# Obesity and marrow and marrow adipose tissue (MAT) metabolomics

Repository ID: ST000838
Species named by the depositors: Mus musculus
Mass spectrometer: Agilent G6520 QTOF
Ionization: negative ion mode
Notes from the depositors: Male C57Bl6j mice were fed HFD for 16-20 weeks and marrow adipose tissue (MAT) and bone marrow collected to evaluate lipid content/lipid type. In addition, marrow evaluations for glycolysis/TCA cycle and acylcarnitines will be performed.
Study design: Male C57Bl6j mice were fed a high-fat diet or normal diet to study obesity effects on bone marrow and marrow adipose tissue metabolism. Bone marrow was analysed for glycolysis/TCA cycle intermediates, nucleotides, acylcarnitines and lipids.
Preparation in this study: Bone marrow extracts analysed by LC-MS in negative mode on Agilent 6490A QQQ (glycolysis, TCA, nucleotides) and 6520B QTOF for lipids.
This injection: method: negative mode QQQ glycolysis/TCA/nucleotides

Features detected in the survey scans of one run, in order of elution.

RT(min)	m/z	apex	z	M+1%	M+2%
21.11	474.261	1.1e3	-	-	-
21.11	288.069	1.1e3	-	-	-
21.11	259.817	9.2e2	-	-	-
21.11	317.096	9.2e2	-	-	-
21.11	419.281	7.8e2	-	-	-
21.11	514.292	7.7e2	-	-	-
21.12	445.239	1.0e3	-	-	-
21.12	289.097	8.0e2	-	-	-
21.14	398.867	7.8e2	-	-	-
21.16	316.066	1.2e3	-	-	-
21.16	477.266	1.1e3	-	-	-
21.16	390.254	1.0e3	-	-	-
21.16	475.279	8.9e2	-	-	-
21.16	235.925	8.0e2	-	-	-
21.17	119.015	1.2e3	-	-	-
21.17	447.269	1.1e3	-	-	-
21.17	617.347	8.4e2	-	-	-
21.17	681.353	7.9e2	-	-	-
21.19	389.129	9.5e2	-	-	-
21.19	332.143	7.5e2	-	-	-
21.21	458.226	8.5e2	-	-	-
21.21	545.290	8.2e2	-	-	-
21.22	156.947	1.1e3	-	-	-
21.22	532.316	1.1e3	-	-	-
21.22	226.943	8.7e2	-	-	-
21.22	367.886	7.7e2	-	-	-
21.24	244.956	1.3e3	-	-	-
21.24	348.880	1.1e3	-	-	-
21.24	326.027	9.7e2	-	-	-
21.24	420.239	8.6e2	-	-	-
21.24	519.280	7.7e2	-	-	-
21.26	78.960	1.0e3	-	-	-
21.26	475.292	9.4e2	-	-	-
21.26	460.244	8.7e2	-	-	-
21.27	446.243	1.3e3	-	-	-
21.27	727.360	8.9e2	-	-	-
21.27	476.327	8.1e2	-	-	-
21.29	408.285	1.4e3	-	-	-
21.29	134.897	1.1e3	-	-	-
21.29	329.927	9.8e2	-	-	-
21.29	341.035	8.4e2	-	-	-
21.31	256.239	1.6e3	-	-	-
21.31	219.846	1.2e3	-	-	-
21.32	253.016	1.2e3	-	-	-
21.32	209.063	9.4e2	-	-	-
21.34	475.284	1.0e3	-	-	-
21.36	389.124	9.5e2	-	-	-
21.36	605.348	7.7e2	-	-	-
21.37	253.021	9.6e2	-	-	-
21.39	291.097	7.9e2	-	-	-
21.41	418.233	1.4e3	-	-	-
21.41	348.881	1.0e3	-	-	-
21.41	504.005	7.9e2	-	-	-
21.42	419.215	9.8e2	-	-	-
21.44	418.229	1.3e3	-	-	-
21.46	532.322	1.2e3	-	-	-
21.46	416.271	1.1e3	-	-	-
21.46	390.252	1.1e3	-	-	-
21.46	230.919	9.4e2	-	-	-
21.46	506.301	9.3e2	-	-	-
21.49	329.096	1.3e3	-	-	-
21.49	491.271	1.3e3	-	-	-
21.49	663.354	9.9e2	-	-	-
21.49	450.313	8.1e2	-	-	-
21.50	637.346	9.8e2	-	-	-
21.50	259.820	7.7e2	-	-	-
21.54	309.105	1.2e3	-	-	-
21.54	390.256	1.0e3	-	-	-
21.55	460.239	1.1e3	-	-	-
21.55	249.977	1.0e3	-	-	-
21.55	435.285	9.4e2	-	-	-
21.55	514.297	8.7e2	-	-	-
21.57	485.269	1.0e3	-	-	-
21.57	475.284	9.9e2	-	-	-
21.57	270.901	8.0e2	-	-	-
21.59	250.985	1.2e3	-	-	-
21.59	348.887	9.2e2	-	-	-
21.59	209.065	8.8e2	-	-	-
21.62	504.304	1.8e3	-	-	-
21.62	233.061	1.0e3	-	-	-
21.62	168.991	1.0e3	-	-	-
21.62	326.024	9.2e2	-	-	-
21.64	358.160	8.4e2	-	-	-
21.65	502.271	1.2e3	-	-	-
21.65	389.127	1.0e3	-	-	-
21.65	546.320	9.4e2	-	-	-
21.65	471.263	9.1e2	-	-	-
21.67	505.289	1.6e3	-	-	-
21.67	209.066	1.2e3	-	-	-
21.67	317.098	9.0e2	-	-	-
21.67	476.335	8.5e2	-	-	-
21.67	329.929	7.7e2	-	-	-
21.69	250.983	1.4e3	-	-	-
21.72	464.272	1.1e3	-	-	-
21.72	260.924	1.1e3	-	-	-
21.72	331.104	1.1e3	-	-	-
21.74	474.266	9.4e2	-	-	-
21.74	699.358	8.3e2	-	-	-
21.77	326.029	9.1e2	-	-	-
21.79	471.268	9.9e2	-	-	-
21.80	475.290	8.6e2	-	-	-
21.80	516.294	8.5e2	-	-	-
21.82	173.076	7.9e2	-	-	-
21.84	289.101	8.1e2	-	-	-
21.85	404.991	8.9e2	-	-	-
21.85	476.334	8.2e2	-	-	-
21.87	419.282	8.3e2	-	-	-
21.87	474.257	8.0e2	-	-	-
21.89	329.096	1.3e3	-	-	-
21.89	727.365	8.8e2	1	41	-
21.90	253.020	1.3e3	-	-	-
21.90	673.354	8.7e2	-	-	-
21.92	477.270	1.3e3	-	-	-
21.92	531.311	1.1e3	-	-	-
21.94	472.252	1.2e3	-	-	-
21.94	471.259	7.8e2	-	-	-
21.94	445.260	7.7e2	-	-	-
21.95	505.282	1.5e3	-	-	-
21.95	261.059	1.2e3	-	-	-
21.95	119.014	1.2e3	-	-	-
21.95	433.541	9.2e2	-	-	-
21.97	830.106	1.6e3	1	34	-
21.97	235.926	1.1e3	-	-	-
21.97	395.873	8.8e2	-	-	-
22.00	832.080	9.1e2	-	-	-
22.00	475.287	8.4e2	-	-	-
22.00	346.097	7.8e2	-	-	-
22.02	404.558	1.1e3	-	-	-
22.04	544.306	8.1e2	-	-	-
22.04	435.291	7.8e2	-	-	-
22.05	531.301	9.7e2	-	-	-
22.05	389.124	9.7e2	-	-	-
22.09	464.269	1.1e3	-	-	-
22.09	673.348	9.3e2	-	-	-
22.09	447.274	9.2e2	-	-	-
22.09	291.102	8.5e2	-	-	-
22.10	475.282	8.7e2	-	-	-
22.10	380.909	7.9e2	-	-	-
22.12	532.320	1.1e3	-	-	-
22.12	156.945	1.0e3	-	-	-
22.12	579.334	9.3e2	1	52	-
22.12	221.845	8.5e2	-	-	-
22.14	387.553	9.3e2	-	-	-
22.15	776.118	1.1e3	-	-	-
22.17	275.108	7.7e2	-	-	-
22.18	212.932	1.6e3	-	-	-
22.18	491.271	1.0e3	-	-	-
22.18	398.865	9.2e2	-	-	-
22.20	517.290	1.3e3	-	-	-
22.23	255.825	1.7e3	-	-	-
22.23	317.097	7.9e2	-	-	-
22.25	209.064	8.7e2	-	-	-
22.25	275.226	8.3e2	-	-	-
22.27	529.295	1.5e3	-	-	-
22.27	505.286	1.5e3	-	-	-
22.27	347.092	1.1e3	-	-	-
22.27	367.890	7.7e2	-	-	-
22.28	343.999	1.8e3	-	-	-
22.28	531.309	1.1e3	-	-	-
22.32	326.029	1.1e3	-	-	-
22.32	491.274	1.1e3	-	-	-
22.32	744.088	1.1e3	-	-	-
22.32	516.288	1.0e3	-	-	-
22.32	416.273	9.5e2	-	-	-
22.32	673.352	8.1e2	-	-	-
22.33	261.059	1.3e3	-	-	-
22.33	214.917	9.9e2	-	-	-
22.33	420.231	9.0e2	-	-	-
22.33	459.312	8.9e2	-	-	-
22.35	331.107	1.3e3	-	-	-
22.35	472.254	1.2e3	-	-	-
22.37	260.922	1.4e3	-	-	-
22.38	119.017	1.4e3	-	-	-
22.38	486.259	1.3e3	-	-	-
22.38	341.036	9.1e2	-	-	-
22.38	697.355	8.8e2	-	-	-
22.38	460.232	7.6e2	-	-	-
22.40	338.900	1.6e3	-	-	-
22.40	195.815	1.6e3	-	-	-
22.40	304.068	7.8e2	-	-	-
22.42	474.261	8.2e2	-	-	-
22.42	230.919	8.1e2	-	-	-
22.43	253.022	1.3e3	-	-	-
22.43	390.257	1.2e3	-	-	-
22.43	235.924	8.0e2	-	-	-
22.45	474.847	1.2e3	-	-	-
22.45	291.103	8.4e2	-	-	-
22.45	475.284	8.4e2	-	-	-
22.47	527.284	9.7e2	-	-	-
22.48	435.289	8.9e2	-	-	-
22.50	197.041	1.4e3	-	-	-
22.50	259.819	7.7e2	-	-	-
22.52	490.282	1.5e3	-	-	-
22.52	434.297	1.3e3	-	-	-
22.52	348.885	8.7e2	-	-	-
22.53	502.275	1.0e3	-	-	-
22.53	435.284	1.0e3	-	-	-
22.55	219.848	1.0e3	-	-	-
22.55	291.098	8.9e2	-	-	-
22.57	416.267	9.9e2	-	-	-
22.57	168.991	8.7e2	-	-	-
22.58	514.295	7.9e2	-	-	-
22.60	543.287	8.0e2	-	-	-
22.60	371.871	7.8e2	-	-	-
22.62	317.102	8.2e2	-	-	-
22.63	249.979	9.2e2	-	-	-
22.63	445.251	8.0e2	-	-	-
22.65	275.222	1.1e3	-	-	-
22.65	474.264	1.0e3	-	-	-
22.65	699.362	7.6e2	-	-	-
22.67	502.270	1.1e3	-	-	-
22.67	331.104	9.4e2	-	-	-
22.67	177.040	9.2e2	-	-	-
22.68	238.980	7.8e2	-	-	-
22.70	506.300	7.9e2	-	-	-
22.73	214.915	7.9e2	-	-	-
22.75	276.053	1.1e3	-	-	-
22.77	471.261	8.3e2	-	-	-
22.77	230.919	7.7e2	-	-	-
22.78	449.294	1.2e3	-	-	-
22.78	426.024	1.0e3	-	-	-
22.78	209.066	9.8e2	-	-	-
22.78	398.871	9.2e2	-	-	-
22.81	426.027	1.2e3	-	-	-
22.81	418.233	1.2e3	-	-	-
22.81	475.287	8.4e2	-	-	-
22.83	408.286	1.1e3	-	-	-
22.85	502.262	8.7e2	-	-	-
22.86	445.253	9.0e2	-	-	-
22.88	474.843	8.2e2	-	-	-
22.90	329.926	1.2e3	-	-	-
22.90	209.066	1.1e3	-	-	-
22.91	119.018	1.3e3	-	-	-
22.91	331.105	1.1e3	-	-	-
22.91	270.900	7.9e2	-	-	-
22.93	532.316	8.6e2	-	-	-
22.95	673.345	9.3e2	-	-	-
22.96	473.272	1.6e3	-	-	-
22.96	235.923	1.0e3	-	-	-
22.98	253.020	1.1e3	-	-	-
22.98	485.270	9.7e2	-	-	-
23.00	177.043	9.9e2	-	-	-
23.01	329.095	1.3e3	-	-	-
23.01	331.922	1.1e3	-	-	-
23.01	435.288	8.1e2	-	-	-
23.03	530.323	1.7e3	-	-	-
23.03	491.271	1.2e3	-	-	-
23.03	276.056	9.0e2	-	-	-
23.05	477.267	1.2e3	-	-	-
23.05	532.320	9.5e2	-	-	-
23.05	291.100	9.4e2	-	-	-
23.06	193.056	9.4e2	-	-	-
23.06	389.123	9.3e2	-	-	-
23.06	326.028	8.0e2	-	-	-
23.10	459.313	8.3e2	-	-	-
23.10	445.244	8.3e2	-	-	-
23.11	527.281	7.8e2	-	-	-
23.13	502.275	8.6e2	-	-	-
23.15	517.283	1.2e3	-	-	-
23.15	299.823	1.1e3	-	-	-
23.15	486.257	1.0e3	-	-	-
23.15	447.277	9.0e2	-	-	-
23.18	419.220	8.2e2	-	-	-
23.20	499.283	9.4e2	-	-	-
23.21	250.981	1.2e3	-	-	-
23.23	446.241	1.0e3	-	-	-
23.23	309.104	1.0e3	-	-	-
23.23	332.140	8.0e2	-	-	-
23.25	199.805	8.4e2	-	-	-
23.25	532.314	7.9e2	-	-	-
23.26	329.095	1.0e3	-	-	-
23.28	477.272	1.0e3	-	-	-
23.30	177.044	7.6e2	-	-	-
23.31	449.295	1.1e3	-	-	-
23.31	416.272	9.3e2	-	-	-
23.33	291.105	7.6e2	-	-	-
23.33	727.365	7.6e2	-	-	-
23.35	416.277	8.9e2	-	-	-
23.36	367.892	9.7e2	-	-	-
23.38	517.281	1.1e3	-	-	-
23.38	502.269	1.0e3	-	-	-
23.38	219.848	9.9e2	-	-	-
23.38	326.023	9.4e2	-	-	-
23.38	532.317	8.2e2	-	-	-
23.40	531.299	7.7e2	-	-	-
23.41	294.892	1.3e3	-	-	-
23.43	297.827	1.3e3	-	-	-
23.43	491.273	9.2e2	-	-	-
23.44	214.917	8.6e2	-	-	-
23.46	119.018	1.1e3	-	-	-
23.46	199.807	8.2e2	-	-	-
23.48	275.223	9.6e2	-	-	-
23.48	348.881	9.3e2	-	-	-
23.49	472.254	9.9e2	-	-	-
23.51	477.265	1.1e3	-	-	-
23.51	352.861	1.0e3	-	-	-
23.51	197.039	8.5e2	-	-	-
23.51	235.925	8.4e2	-	-	-
23.53	447.268	9.8e2	-	-	-
23.54	418.231	1.0e3	-	-	-
23.54	464.269	9.2e2	-	-	-
23.56	119.014	1.1e3	-	-	-
23.58	197.042	8.9e2	-	-	-
23.59	233.062	1.2e3	-	-	-
23.61	470.264	1.3e3	-	-	-
23.61	326.025	8.5e2	-	-	-
23.61	194.940	8.1e2	-	-	-
23.66	368.888	8.0e2	-	-	-
23.68	290.910	1.8e3	-	-	-
23.68	155.949	1.6e3	-	-	-
23.68	446.243	9.0e2	-	-	-
23.68	177.044	8.4e2	-	-	-
23.68	444.869	7.7e2	-	-	-
23.69	309.103	8.5e2	-	-	-
23.71	486.256	9.7e2	-	-	-
23.71	435.285	7.6e2	-	-	-
23.73	403.001	1.1e3	-	-	-
23.73	532.318	7.8e2	-	-	-
23.76	297.827	1.1e3	-	-	-
23.78	291.098	8.9e2	-	-	-
23.78	449.290	8.3e2	-	-	-
23.79	284.270	1.3e3	-	-	-
23.79	248.047	1.1e3	-	-	-
23.79	331.102	7.6e2	-	-	-
23.81	490.286	1.3e3	-	-	-
23.81	521.011	1.2e3	-	-	-
23.81	329.095	9.3e2	-	-	-
23.83	418.234	1.1e3	-	-	-
23.83	230.919	9.5e2	-	-	-
23.83	367.890	9.3e2	-	-	-
23.83	444.871	8.7e2	-	-	-
23.83	235.926	7.8e2	-	-	-
23.84	253.022	1.1e3	-	-	-
23.84	459.313	8.6e2	-	-	-
23.84	441.874	7.7e2	-	-	-
23.89	502.266	8.1e2	-	-	-
23.91	346.881	1.3e3	-	-	-
23.93	250.980	9.1e2	-	-	-
23.93	309.103	9.1e2	-	-	-
23.93	331.101	8.2e2	-	-	-
23.94	257.822	1.1e3	-	-	-
23.94	275.108	8.2e2	-	-	-
23.96	290.913	1.5e3	-	-	-
23.96	233.062	1.2e3	-	-	-
23.98	472.252	9.5e2	-	-	-
23.99	260.922	1.5e3	-	-	-
23.99	331.924	1.3e3	-	-	-
24.01	339.032	1.3e3	-	-	-
24.01	119.018	1.1e3	-	-	-
24.01	390.257	1.0e3	-	-	-
24.01	238.981	1.0e3	-	-	-
24.01	444.867	8.7e2	-	-	-
24.01	193.056	7.7e2	-	-	-
24.03	380.910	1.0e3	-	-	-
24.03	449.294	1.0e3	-	-	-
24.04	209.070	9.8e2	-	-	-
24.06	371.872	7.8e2	-	-	-
24.07	130.994	1.2e3	-	-	-
24.09	491.271	8.9e2	-	-	-
24.11	276.935	1.6e3	-	-	-
24.11	253.018	1.1e3	-	-	-
24.11	275.111	8.2e2	-	-	-
24.12	470.260	1.3e3	-	-	-
24.12	477.270	9.5e2	-	-	-
24.12	235.925	8.4e2	-	-	-
24.14	255.825	1.1e3	-	-	-
24.14	435.288	8.8e2	-	-	-
24.17	344.000	8.4e2	-	-	-
24.17	194.937	7.7e2	-	-	-
24.21	397.868	1.3e3	-	-	-
24.21	505.284	1.0e3	-	-	-
24.22	233.061	1.1e3	-	-	-
24.24	208.073	1.1e3	-	-	-
24.24	447.274	9.9e2	-	-	-
24.27	250.978	8.3e2	-	-	-
24.29	442.871	1.4e3	-	-	-
24.29	395.871	1.2e3	-	-	-
24.29	439.880	9.1e2	-	-	-
24.31	339.036	1.7e3	-	-	-
24.31	470.264	1.1e3	-	-	-
24.32	446.247	7.5e2	-	-	-
24.34	408.285	8.1e2	-	-	-
24.36	367.890	9.2e2	-	-	-
24.37	197.040	9.8e2	-	-	-
24.37	486.254	9.1e2	-	-	-
24.39	416.273	8.0e2	-	-	-
24.39	291.100	8.0e2	-	-	-
24.39	517.281	7.7e2	-	-	-
24.41	290.911	1.5e3	-	-	-
24.41	499.280	8.9e2	-	-	-
24.42	177.042	8.6e2	-	-	-
24.44	490.284	9.6e2	-	-	-
24.44	275.109	9.0e2	-	-	-
24.49	268.902	1.5e3	-	-	-
24.49	502.266	9.3e2	-	-	-
24.51	439.877	8.2e2	-	-	-
24.52	248.045	9.1e2	-	-	-
24.52	472.255	8.0e2	-	-	-
24.54	119.018	1.3e3	-	-	-
24.54	529.294	1.1e3	-	-	-
